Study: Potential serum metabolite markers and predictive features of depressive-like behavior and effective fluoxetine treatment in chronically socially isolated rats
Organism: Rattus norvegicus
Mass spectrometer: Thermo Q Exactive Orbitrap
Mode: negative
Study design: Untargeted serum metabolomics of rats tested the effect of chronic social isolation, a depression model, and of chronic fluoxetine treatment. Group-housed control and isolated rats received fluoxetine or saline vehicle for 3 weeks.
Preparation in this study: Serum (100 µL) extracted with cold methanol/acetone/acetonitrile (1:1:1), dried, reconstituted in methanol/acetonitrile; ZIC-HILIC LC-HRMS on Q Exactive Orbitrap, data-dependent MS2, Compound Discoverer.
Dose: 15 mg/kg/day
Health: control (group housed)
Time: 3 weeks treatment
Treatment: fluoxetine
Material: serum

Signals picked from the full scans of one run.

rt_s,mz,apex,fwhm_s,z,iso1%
173,120.0467,2.8e4,16,-,-
173,217.0721,2.2e4,49,-,-
173,84.9911,2.0e4,55,-,-
173,173.0827,1.9e4,39,-,-
173,185.1189,1.8e4,56,-,-
173,303.1083,1.6e4,23,-,-
176,134.0386,5.6e5,16,1,7
176,133.0307,3.4e5,16,-,-
176,456.0605,3.3e5,13,-,-
176,178.0280,2.6e5,16,-,-
176,279.0596,2.2e5,16,1,17
176,464.3013,2.2e5,13,-,-
176,484.0013,1.9e5,13,-,-
176,164.0130,1.5e5,23,-,-
176,153.0204,1.4e5,19,-,-
176,426.0502,1.3e5,13,-,-
176,218.0674,8.3e4,26,-,-
176,108.0467,7.8e4,19,-,-
176,162.8950,7.6e4,36,-,-
176,68.2532,7.6e4,16,-,-
176,523.3275,7.5e4,13,-,-
176,229.0176,7.5e4,19,-,-
176,188.0572,7.2e4,16,-,-
176,232.9764,6.4e4,13,-,-
176,424.0317,6.1e4,13,-,-
176,231.0625,5.5e4,13,-,-
176,73.9707,5.4e4,72,-,-
176,243.9678,5.2e4,23,-,-
176,149.0617,5.2e4,16,-,-
176,174.0416,3.5e4,13,-,-
176,173.0939,3.1e4,16,-,-
176,237.0619,2.9e4,29,-,-
176,277.0021,2.9e4,16,-,-
176,114.0209,2.5e4,59,-,-
176,371.1348,2.4e4,23,-,-
176,306.1013,2.0e4,23,-,-
180,187.0256,4.7e5,16,1,7
180,162.0571,2.7e5,13,-,-
180,258.0080,2.6e5,13,-,-
180,233.0127,2.4e5,13,-,-
180,128.0406,2.4e5,16,1,16
180,128.0416,2.3e5,13,1,16
180,128.0323,1.8e5,13,-,-
180,189.0412,1.7e5,26,-,-
180,227.9611,1.4e5,16,-,-
180,489.1183,9.3e4,13,-,-
180,155.8752,8.4e4,39,-,-
180,237.0443,7.8e4,13,-,-
180,143.0361,6.0e4,16,-,-
180,166.0099,5.9e4,19,-,-
180,231.0878,5.2e4,19,-,-
180,136.8641,4.5e4,29,-,-
180,362.1640,4.4e4,19,-,-
180,150.9989,4.2e4,69,-,-
180,144.0465,3.9e4,19,-,-
180,133.0468,3.3e4,13,-,-
180,128.0199,3.3e4,16,-,-
180,164.8918,3.0e4,36,-,-
180,213.0135,2.9e4,23,-,-
180,163.9091,2.6e4,26,-,-
180,305.1241,2.6e4,16,-,-
180,278.0994,2.6e4,19,-,-
180,216.0515,2.2e4,16,-,-
180,232.0829,2.1e4,23,-,-
183,164.0519,2.5e5,13,-,-
183,190.0728,1.8e5,16,-,-
183,363.1660,1.5e5,16,-,-
183,132.8690,1.5e5,39,-,-
183,136.9925,1.1e5,13,-,-
183,254.0494,9.0e4,13,-,-
183,162.0406,6.1e4,13,-,-
183,191.0317,3.5e4,19,-,-
183,101.9348,2.2e4,36,-,-
183,82.0303,2.0e4,39,-,-
183,401.1816,1.7e4,26,-,-
183,318.1380,1.5e4,16,-,-
186,240.0339,3.9e5,16,1,14
186,147.0309,2.6e5,13,-,-
186,173.0099,2.6e5,19,-,-
186,486.0170,2.0e5,13,-,-
186,197.0131,1.8e5,16,-,-
186,230.0130,1.7e5,16,-,-
186,248.0775,1.1e5,26,-,-
186,201.0887,9.4e4,16,-,-
186,461.1233,8.6e4,10,-,-
186,228.9848,8.2e4,16,-,-
186,561.0676,8.1e4,10,-,-
186,270.0594,5.5e4,19,-,-
186,135.0212,4.1e4,19,-,-
186,414.0961,3.8e4,13,-,-
186,134.0008,2.7e4,42,-,-
186,152.9874,2.4e4,26,-,-
186,110.0009,1.8e4,49,-,-
189,247.0630,2.4e5,23,-,-
189,100.9346,2.1e5,39,-,-
189,266.9944,1.5e5,29,-,-
189,228.0341,9.4e4,16,-,-
189,428.0655,5.3e4,16,-,-
189,218.0562,5.2e4,29,-,-
189,431.2111,5.1e4,26,-,-
189,243.0162,4.3e4,16,-,-
189,385.9405,2.8e4,13,-,-
192,239.0775,3.0e5,23,-,-
192,324.9692,2.5e5,16,-,-
192,513.0139,2.2e5,16,-,-
192,508.0587,1.4e5,16,-,-
192,133.9930,1.3e5,16,-,-
192,165.0565,1.3e5,39,-,-
192,61.2542,4.2e4,23,-,-
192,162.8401,3.1e4,16,-,-
192,261.0589,2.7e4,13,-,-
192,282.9684,2.3e4,13,-,-
196,206.0463,5.6e5,13,1,9
196,489.0166,2.8e5,13,1,18
196,119.0513,2.2e5,19,-,-
196,121.0672,1.2e5,26,-,-
196,510.9983,9.0e4,13,-,-
196,322.9536,4.7e4,13,-,-
196,160.8431,3.3e4,16,-,-
196,595.3850,2.9e4,16,-,-
196,445.1140,2.7e4,13,-,-
196,242.0499,1.3e4,13,-,-
199,316.7389,1.6e5,13,-,-
199,318.7369,9.0e4,13,-,-
199,417.1400,7.5e4,13,-,-
199,281.0888,5.5e4,13,-,-
202,360.0936,6.2e4,13,-,-
205,163.0411,4.9e5,16,-,-
209,112.9870,4.9e5,32,-,-
209,91.0043,4.8e5,48,-,-
209,229.0391,4.6e5,10,-,-
209,134.0504,4.0e5,13,-,-
209,101.0255,3.3e5,16,-,-
209,149.0465,3.2e5,13,-,-
209,323.0593,3.1e5,13,-,-
209,164.0519,3.1e5,16,-,-
209,119.0421,3.0e5,22,-,-
209,205.0360,2.9e5,19,-,-
209,243.0986,2.7e5,10,-,-
209,93.0337,2.6e5,16,-,-
209,257.0780,2.5e5,10,-,-
209,165.0236,2.5e5,16,-,-
209,498.2894,2.2e5,19,-,-
209,200.0573,2.2e5,13,-,-
209,89.0026,2.2e5,23,-,-
209,174.0781,2.1e5,16,-,-
209,142.0520,1.9e5,16,-,-
209,164.0363,1.9e5,10,-,-
209,119.0015,1.8e5,16,-,-
209,138.0571,1.7e5,19,-,-
209,119.0436,1.5e5,16,-,-
209,119.0701,1.4e5,26,-,-
209,203.0025,1.4e5,32,-,-
209,345.1553,1.3e5,19,-,-
209,159.0673,1.3e5,19,-,-
209,175.0619,1.1e5,19,-,-
209,130.0601,1.1e5,16,-,-
209,512.2679,1.1e5,19,-,-
209,89.0312,1.0e5,23,-,-
209,181.0150,8.8e4,19,-,-
209,191.0573,8.5e4,16,-,-
209,174.0415,8.0e4,23,-,-
212,284.9685,5.6e5,9,-,-
212,92.0352,5.1e5,16,-,-
212,128.9343,4.8e5,19,-,-
212,216.8960,4.5e5,16,-,-
212,71.0139,4.4e5,13,-,-
212,86.0001,4.4e5,29,-,-
212,145.0517,3.8e5,16,-,-
212,72.9932,3.5e5,16,-,-
212,217.0690,3.3e5,19,-,-
212,133.0155,3.2e5,16,-,-
212,496.2732,3.1e5,16,1,35
212,117.0571,2.9e5,16,-,-
212,199.0734,2.7e5,9,-,-
212,217.0156,2.5e5,13,-,-
212,131.0361,2.5e5,13,-,-
212,267.0723,2.5e5,13,-,-
212,166.0518,2.2e5,16,-,-
212,83.0255,2.0e5,16,-,-
212,178.0517,1.9e5,13,-,-
212,205.0723,1.9e5,19,-,-
212,131.0726,1.7e5,19,-,-
212,108.0229,1.5e5,13,-,-
212,130.9312,1.2e5,19,-,-
212,688.9372,1.2e5,16,-,-
212,113.0259,1.0e5,23,-,-
212,173.0463,1.0e5,22,-,-
212,403.1966,9.5e4,23,-,-
212,79.9576,9.4e4,13,-,-
212,135.0303,8.9e4,19,-,-
212,155.8752,7.5e4,29,-,-
212,166.0155,6.2e4,23,-,-
212,339.1994,6.1e4,26,-,-
212,157.0139,5.4e4,23,-,-
215,79.9567,5.0e5,16,-,-
215,174.0176,4.9e5,13,-,-
215,150.0570,4.6e5,13,-,-
215,171.9835,3.1e5,16,-,-
215,100.0049,3.0e5,13,-,-
